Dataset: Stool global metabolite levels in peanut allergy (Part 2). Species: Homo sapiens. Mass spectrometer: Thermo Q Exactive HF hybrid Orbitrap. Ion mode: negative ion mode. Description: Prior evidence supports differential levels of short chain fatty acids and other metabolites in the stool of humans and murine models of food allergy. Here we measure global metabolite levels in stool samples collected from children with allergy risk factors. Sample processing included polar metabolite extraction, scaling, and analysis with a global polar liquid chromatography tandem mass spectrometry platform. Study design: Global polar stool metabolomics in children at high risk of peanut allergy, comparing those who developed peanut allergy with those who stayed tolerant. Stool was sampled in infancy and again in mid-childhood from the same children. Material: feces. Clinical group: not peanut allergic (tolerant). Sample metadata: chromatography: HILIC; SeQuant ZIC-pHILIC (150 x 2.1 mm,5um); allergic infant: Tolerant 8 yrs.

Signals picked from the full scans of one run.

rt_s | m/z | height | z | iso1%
235 | 200.092 | 4.4e4 | - | -
235 | 307.082 | 3.8e4 | - | -
235 | 128.034 | 3.6e4 | - | -
236 | 470.229 | 1.6e5 | - | -
236 | 363.239 | 4.8e4 | - | -
236 | 351.109 | 4.4e4 | - | -
236 | 256.065 | 4.3e4 | - | -
237 | 248.056 | 1.1e5 | - | -
237 | 181.991 | 8.2e4 | - | -
237 | 88.039 | 6.8e4 | - | -
237 | 325.093 | 6.7e4 | - | -
239 | 173.081 | 2.2e5 | - | -
239 | 136.048 | 1.5e5 | - | -
239 | 203.092 | 1.1e5 | - | -
239 | 116.071 | 9.5e4 | - | -
239 | 171.012 | 5.1e4 | - | -
239 | 215.946 | 4.3e4 | - | -
240 | 172.990 | 9.1e4 | - | -
240 | 291.144 | 6.4e4 | - | -
240 | 281.248 | 4.5e4 | - | -
241 | 192.066 | 4.0e4 | - | -
241 | 313.093 | 3.9e4 | - | -
243 | 103.065 | 1.6e5 | - | -
243 | 135.016 | 7.3e4 | - | -
243 | 297.171 | 5.6e4 | - | -
243 | 159.102 | 4.6e4 | - | -
243 | 129.091 | 3.5e4 | - | -
244 | 141.055 | 6.1e4 | - | -
244 | 74.990 | 5.7e4 | - | -
244 | 270.070 | 5.5e4 | - | -
244 | 235.061 | 5.5e4 | - | -
244 | 114.935 | 5.1e4 | - | -
244 | 218.124 | 4.9e4 | - | -
244 | 100.838 | 4.1e4 | - | -
244 | 91.037 | 3.6e4 | - | -
245 | 236.056 | 1.5e5 | - | -
245 | 127.076 | 1.0e5 | - | -
245 | 273.062 | 5.8e4 | - | -
245 | 194.081 | 5.6e4 | - | -
246 | 172.991 | 7.5e4 | - | -
246 | 150.063 | 7.3e4 | - | -
246 | 157.050 | 5.7e4 | - | -
246 | 129.055 | 4.6e4 | - | -
246 | 125.023 | 4.5e4 | - | -
246 | 163.104 | 4.5e4 | - | -
246 | 212.093 | 4.3e4 | - | -
246 | 218.104 | 4.3e4 | - | -
246 | 607.313 | 4.1e4 | - | -
246 | 165.040 | 3.7e4 | - | -
248 | 227.034 | 1.8e5 | - | -
248 | 143.107 | 1.2e5 | - | -
248 | 109.028 | 9.1e4 | - | -
248 | 201.113 | 7.3e4 | - | -
248 | 371.077 | 6.9e4 | - | -
248 | 68.995 | 5.6e4 | - | -
248 | 177.770 | 5.6e4 | - | -
248 | 234.169 | 5.2e4 | - | -
248 | 517.317 | 5.1e4 | - | -
248 | 311.077 | 4.8e4 | - | -
248 | 198.126 | 3.6e4 | - | -
248 | 221.045 | 3.6e4 | - | -
249 | 130.087 | 1.2e5 | - | -
249 | 111.019 | 8.1e4 | - | -
249 | 225.040 | 7.2e4 | - | -
249 | 103.998 | 5.4e4 | - | -
249 | 199.089 | 5.0e4 | - | -
249 | 195.029 | 4.5e4 | - | -
249 | 284.006 | 3.9e4 | - | -
250 | 132.045 | 1.0e5 | - | -
250 | 169.099 | 9.7e4 | - | -
250 | 265.144 | 9.7e4 | - | -
250 | 114.935 | 7.8e4 | - | -
250 | 176.071 | 5.1e4 | - | -
250 | 332.162 | 4.6e4 | - | -
250 | 125.035 | 4.5e4 | - | -
251 | 171.066 | 1.5e5 | - | -
251 | 100.819 | 1.4e5 | - | -
251 | 101.301 | 1.4e5 | - | -
251 | 91.038 | 1.2e5 | - | -
251 | 306.135 | 1.1e5 | - | -
251 | 224.093 | 8.6e4 | - | -
251 | 103.067 | 8.4e4 | - | -
251 | 116.071 | 8.1e4 | - | -
251 | 109.029 | 8.0e4 | - | -
251 | 247.118 | 7.6e4 | - | -
251 | 453.322 | 7.0e4 | - | -
251 | 168.030 | 6.9e4 | - | -
251 | 197.045 | 5.9e4 | - | -
251 | 181.050 | 5.9e4 | - | -
251 | 194.082 | 5.8e4 | - | -
251 | 167.071 | 5.2e4 | - | -
251 | 281.067 | 4.8e4 | - | -
251 | 224.013 | 4.5e4 | - | -
251 | 205.115 | 4.4e4 | - | -
251 | 126.985 | 3.9e4 | - | -
252 | 201.076 | 1.5e5 | - | -
252 | 115.039 | 1.4e5 | - | -
252 | 103.066 | 9.0e4 | - | -
252 | 98.024 | 7.0e4 | - | -
252 | 194.045 | 6.0e4 | - | -
252 | 100.838 | 5.8e4 | - | -
252 | 87.008 | 5.5e4 | - | -
252 | 299.113 | 5.3e4 | - | -
252 | 210.126 | 4.8e4 | - | -
252 | 233.155 | 4.4e4 | - | -
252 | 153.031 | 3.9e4 | - | -
252 | 96.225 | 3.9e4 | - | -
254 | 223.061 | 1.3e5 | - | -
254 | 87.044 | 9.2e4 | - | -
254 | 127.076 | 8.9e4 | - | -
254 | 90.970 | 7.4e4 | - | -
254 | 171.138 | 7.0e4 | - | -
254 | 202.128 | 6.2e4 | - | -
254 | 171.604 | 5.9e4 | - | -
254 | 185.081 | 5.8e4 | - | -
254 | 125.035 | 4.4e4 | - | -
254 | 199.170 | 4.3e4 | - | -
254 | 192.107 | 3.7e4 | - | -
255 | 297.098 | 9.8e4 | - | -
255 | 283.082 | 8.7e4 | - | -
255 | 311.113 | 8.3e4 | - | -
255 | 184.061 | 7.6e4 | - | -
255 | 152.038 | 7.5e4 | - | -
255 | 80.011 | 5.7e4 | - | -
255 | 116.934 | 4.4e4 | - | -
255 | 465.285 | 4.3e4 | - | -
255 | 212.038 | 4.1e4 | - | -
255 | 96.976 | 3.6e4 | - | -
256 | 241.072 | 1.6e5 | - | -
256 | 135.016 | 1.0e5 | - | -
256 | 220.061 | 8.4e4 | - | -
256 | 149.089 | 8.0e4 | - | -
256 | 233.147 | 7.1e4 | - | -
256 | 281.103 | 5.5e4 | - | -
256 | 351.109 | 4.2e4 | - | -
256 | 125.060 | 3.6e4 | - | -
256 | 298.129 | 3.5e4 | - | -
257 | 173.045 | 2.2e5 | - | -
257 | 180.015 | 1.6e5 | - | -
257 | 190.054 | 1.3e5 | - | -
257 | 199.108 | 7.5e4 | - | -
257 | 167.035 | 5.5e4 | - | -
257 | 392.120 | 5.5e4 | - | -
257 | 132.048 | 4.9e4 | - | -
257 | 107.881 | 4.4e4 | - | -
257 | 299.077 | 4.4e4 | - | -
257 | 161.045 | 4.2e4 | - | -
259 | 144.975 | 2.3e5 | - | -
259 | 100.819 | 1.4e5 | - | -
259 | 131.071 | 1.1e5 | - | -
259 | 115.076 | 1.1e5 | - | -
259 | 201.040 | 9.6e4 | - | -
259 | 154.998 | 7.7e4 | - | -
259 | 483.332 | 7.4e4 | - | -
259 | 255.051 | 7.0e4 | - | -
259 | 159.102 | 5.9e4 | - | -
259 | 213.124 | 4.6e4 | - | -
259 | 204.069 | 4.5e4 | - | -
259 | 339.108 | 4.4e4 | - | -
259 | 159.065 | 4.0e4 | - | -
259 | 198.022 | 3.6e4 | - | -
260 | 150.097 | 1.9e5 | - | -
260 | 316.127 | 1.5e5 | - | -
260 | 143.107 | 1.3e5 | - | -
260 | 295.082 | 1.2e5 | - | -
260 | 135.073 | 1.2e5 | - | -
260 | 169.098 | 1.1e5 | - | -
260 | 102.082 | 9.6e4 | - | -
260 | 91.070 | 9.5e4 | - | -
260 | 120.068 | 7.4e4 | - | -
260 | 111.019 | 5.9e4 | - | -
260 | 343.103 | 5.7e4 | - | -
260 | 138.019 | 5.0e4 | - | -
260 | 357.082 | 4.6e4 | - | -
260 | 269.060 | 4.5e4 | - | -
260 | 119.060 | 4.4e4 | - | -
260 | 148.040 | 4.1e4 | - | -
260 | 387.239 | 3.9e4 | - | -
261 | 135.072 | 1.1e5 | - | -
261 | 316.187 | 5.7e4 | - | -
261 | 107.883 | 4.0e4 | - | -
261 | 147.065 | 3.7e4 | - | -
261 | 249.076 | 3.6e4 | - | -
263 | 93.033 | 2.1e5 | - | -
263 | 149.027 | 8.4e4 | - | -
263 | 154.998 | 7.8e4 | - | -
263 | 251.056 | 7.5e4 | - | -
263 | 203.128 | 7.3e4 | - | -
263 | 199.097 | 5.9e4 | - | -
263 | 395.243 | 5.0e4 | - | -
263 | 138.019 | 4.4e4 | - | -
263 | 164.038 | 3.7e4 | - | -
263 | 241.119 | 3.5e4 | - | -
264 | 215.140 | 1.0e5 | - | -
264 | 302.145 | 9.5e4 | - | -
264 | 91.039 | 8.6e4 | - | -
264 | 229.119 | 7.3e4 | - | -
264 | 299.071 | 6.6e4 | - | -
264 | 199.076 | 6.5e4 | - | -
264 | 92.021 | 5.3e4 | - | -
264 | 190.110 | 5.1e4 | - | -
264 | 142.081 | 4.7e4 | - | -
264 | 301.166 | 4.3e4 | - | -
265 | 130.087 | 1.2e5 | - | -
265 | 175.061 | 1.1e5 | - | -
265 | 239.092 | 9.4e4 | - | -
265 | 96.969 | 8.6e4 | - | -
265 | 149.089 | 7.9e4 | - | -
265 | 117.055 | 7.8e4 | - | -
265 | 132.045 | 7.6e4 | - | -
265 | 246.007 | 6.2e4 | - | -
265 | 115.039 | 5.6e4 | - | -
265 | 176.071 | 5.5e4 | - | -
265 | 132.048 | 5.0e4 | - | -
265 | 294.098 | 4.1e4 | - | -
265 | 413.254 | 4.0e4 | - | -
265 | 138.055 | 3.8e4 | - | -
266 | 166.054 | 2.1e5 | - | -
266 | 185.045 | 1.7e5 | - | -
266 | 189.030 | 9.8e4 | - | -
266 | 116.071 | 9.3e4 | - | -
266 | 285.055 | 9.1e4 | - | -
266 | 245.103 | 9.0e4 | - | -
266 | 259.082 | 8.4e4 | - | -
266 | 196.094 | 7.7e4 | - | -
266 | 194.045 | 5.7e4 | - | -
266 | 212.092 | 5.7e4 | - | -
266 | 101.282 | 5.6e4 | - | -
266 | 166.957 | 5.1e4 | - | -
266 | 165.055 | 4.4e4 | - | -
268 | 150.097 | 1.6e5 | - | -
268 | 254.054 | 9.3e4 | - | -
268 | 157.050 | 8.4e4 | - | -
268 | 96.969 | 8.1e4 | - | -
268 | 305.169 | 7.7e4 | - | -
268 | 123.901 | 5.7e4 | - | -
268 | 267.066 | 5.4e4 | - | -
268 | 268.119 | 5.3e4 | - | -
268 | 199.024 | 4.9e4 | - | -
268 | 288.087 | 4.3e4 | - | -
268 | 357.214 | 3.9e4 | - | -
268 | 186.077 | 3.7e4 | - | -
268 | 325.202 | 3.7e4 | - | -
269 | 169.098 | 1.3e5 | - | -
269 | 162.902 | 1.0e5 | - | -
269 | 171.029 | 8.9e4 | - | -
269 | 91.039 | 7.5e4 | - | -
269 | 129.055 | 5.0e4 | - | -
269 | 261.160 | 4.9e4 | - | -
270 | 227.056 | 2.3e5 | - | -
270 | 143.107 | 1.4e5 | - | -
270 | 269.045 | 1.1e5 | - | -
270 | 90.970 | 6.8e4 | - | -
270 | 228.136 | 6.3e4 | - | -
270 | 309.124 | 6.1e4 | - | -
270 | 95.979 | 5.7e4 | - | -
270 | 137.023 | 4.3e4 | - | -
270 | 177.770 | 4.2e4 | - | -
270 | 204.030 | 3.8e4 | - | -
270 | 344.216 | 3.7e4 | - | -
270 | 150.001 | 3.5e4 | - | -
271 | 158.082 | 1.8e5 | - | -
271 | 229.081 | 1.7e5 | - | -
271 | 125.035 | 1.3e5 | - | -
271 | 149.027 | 1.1e5 | - | -
271 | 111.019 | 8.1e4 | - | -
271 | 220.140 | 7.5e4 | - | -
271 | 245.146 | 7.0e4 | - | -
271 | 164.899 | 6.7e4 | - | -
271 | 209.045 | 6.4e4 | - | -
271 | 169.050 | 6.1e4 | - | -
271 | 416.820 | 5.6e4 | - | -
271 | 185.092 | 5.6e4 | - | -
271 | 212.123 | 5.5e4 | - | -
271 | 132.045 | 5.5e4 | - | -
271 | 196.110 | 5.1e4 | - | -
271 | 159.065 | 5.0e4 | - | -
271 | 213.976 | 4.9e4 | - | -
271 | 256.065 | 4.2e4 | - | -
271 | 98.966 | 3.9e4 | - | -
272 | 144.975 | 1.8e5 | - | -
272 | 211.061 | 9.5e4 | - | -
272 | 303.153 | 9.5e4 | - | -
272 | 166.050 | 5.1e4 | - | -
272 | 163.095 | 4.7e4 | - | -
272 | 169.086 | 4.2e4 | - | -
272 | 343.198 | 4.1e4 | - | -
272 | 141.019 | 3.5e4 | - | -
274 | 235.082 | 7.5e4 | - | -
274 | 179.114 | 5.0e4 | - | -
274 | 153.031 | 3.8e4 | - | -
275 | 415.166 | 1.9e5 | 1 | 28
275 | 189.040 | 1.7e5 | - | -
275 | 113.035 | 1.1e5 | - | -
275 | 176.035 | 1.1e5 | - | -
275 | 190.054 | 1.1e5 | - | -
275 | 170.082 | 9.8e4 | - | -
275 | 123.901 | 9.6e4 | - | -
275 | 255.044 | 6.5e4 | - | -
275 | 127.039 | 6.1e4 | - | -
275 | 105.935 | 5.2e4 | - | -
275 | 188.092 | 4.0e4 | - | -
276 | 166.054 | 1.9e5 | - | -
276 | 232.028 | 1.3e5 | - | -
276 | 113.035 | 1.1e5 | - | -
276 | 259.155 | 1.1e5 | - | -
276 | 183.066 | 9.8e4 | - | -
276 | 171.066 | 7.8e4 | - | -
276 | 172.612 | 6.9e4 | - | -
276 | 215.140 | 6.0e4 | - | -
276 | 241.083 | 5.1e4 | - | -
276 | 153.055 | 4.1e4 | - | -
277 | 149.089 | 8.5e4 | - | -
279 | 101.043 | 2.3e5 | - | -
279 | 114.935 | 2.3e5 | - | -
279 | 106.040 | 1.4e5 | - | -
279 | 116.934 | 9.7e4 | - | -
279 | 130.087 | 9.7e4 | - | -
279 | 137.024 | 6.6e4 | - | -
279 | 116.071 | 6.2e4 | - | -
279 | 199.097 | 4.9e4 | - | -
279 | 120.068 | 4.7e4 | - | -
279 | 163.095 | 4.6e4 | - | -
279 | 125.899 | 3.9e4 | - | -
279 | 374.109 | 3.9e4 | - | -
280 | 188.071 | 2.4e5 | - | -
280 | 157.050 | 8.4e4 | - | -
280 | 105.935 | 8.4e4 | - | -
280 | 115.076 | 8.0e4 | - | -
280 | 129.055 | 6.4e4 | - | -
280 | 233.104 | 4.3e4 | - | -
280 | 127.076 | 4.3e4 | - | -
280 | 236.092 | 4.0e4 | - | -
280 | 267.051 | 3.5e4 | - | -
281 | 184.061 | 5.2e4 | - | -
281 | 125.900 | 4.2e4 | - | -
281 | 174.022 | 3.8e4 | - | -
283 | 106.040 | 8.1e4 | - | -
283 | 194.868 | 3.6e4 | - | -
284 | 123.901 | 1.1e5 | - | -
284 | 130.087 | 9.4e4 | - | -
284 | 136.048 | 6.5e4 | - | -
284 | 137.024 | 5.6e4 | - | -
285 | 171.102 | 2.3e5 | - | -
285 | 198.077 | 1.9e5 | 1 | 16
285 | 158.082 | 1.2e5 | - | -
285 | 121.075 | 5.2e4 | - | -
285 | 120.020 | 4.1e4 | - | -
286 | 278.067 | 1.3e5 | 1 | 17
286 | 143.107 | 1.1e5 | - | -
286 | 184.110 | 5.5e4 | - | -
286 | 176.035 | 5.1e4 | - | -
286 | 115.039 | 4.0e4 | - | -
286 | 167.046 | 3.9e4 | - | -
287 | 114.936 | 1.1e5 | - | -
287 | 116.934 | 6.3e4 | - | -
287 | 87.008 | 3.7e4 | - | -
289 | 87.059 | 1.2e5 | - | -
289 | 106.040 | 7.6e4 | - | -
290 | 150.097 | 1.5e5 | - | -
290 | 175.061 | 6.3e4 | - | -
290 | 257.060 | 5.3e4 | - | -
290 | 128.035 | 3.8e4 | - | -
290 | 296.114 | 3.7e4 | - | -
290 | 83.013 | 3.6e4 | - | -
291 | 145.751 | 8.5e4 | - | -
291 | 129.055 | 7.6e4 | - | -
291 | 170.081 | 7.5e4 | - | -
291 | 213.040 | 6.2e4 | - | -
291 | 120.020 | 5.7e4 | - | -
291 | 229.583 | 5.0e4 | - | -
291 | 235.170 | 4.7e4 | - | -
291 | 269.104 | 4.7e4 | - | -
291 | 234.629 | 3.5e4 | - | -
293 | 116.071 | 6.8e4 | - | -
293 | 273.062 | 6.7e4 | - | -
293 | 302.647 | 4.1e4 | - | -
293 | 126.055 | 3.9e4 | - | -
294 | 144.975 | 1.7e5 | - | -
294 | 131.034 | 5.8e4 | - | -
294 | 144.066 | 4.2e4 | - | -
294 | 155.094 | 4.1e4 | - | -
294 | 279.124 | 3.5e4 | - | -
295 | 169.771 | 1.1e5 | - | -
295 | 73.028 | 1.0e5 | - | -
295 | 187.024 | 9.7e4 | - | -
295 | 121.029 | 9.0e4 | - | -
295 | 202.128 | 7.4e4 | - | -
295 | 111.044 | 6.3e4 | - | -
295 | 123.901 | 6.1e4 | - | -
295 | 269.093 | 4.9e4 | - | -
295 | 118.993 | 4.9e4 | - | -
295 | 197.082 | 4.4e4 | - | -
295 | 91.039 | 3.8e4 | - | -
295 | 138.019 | 3.7e4 | - | -
296 | 259.181 | 7.6e4 | - | -
296 | 172.097 | 4.7e4 | - | -
296 | 71.049 | 4.5e4 | - | -
296 | 119.039 | 4.1e4 | - | -
296 | 103.998 | 3.9e4 | - | -
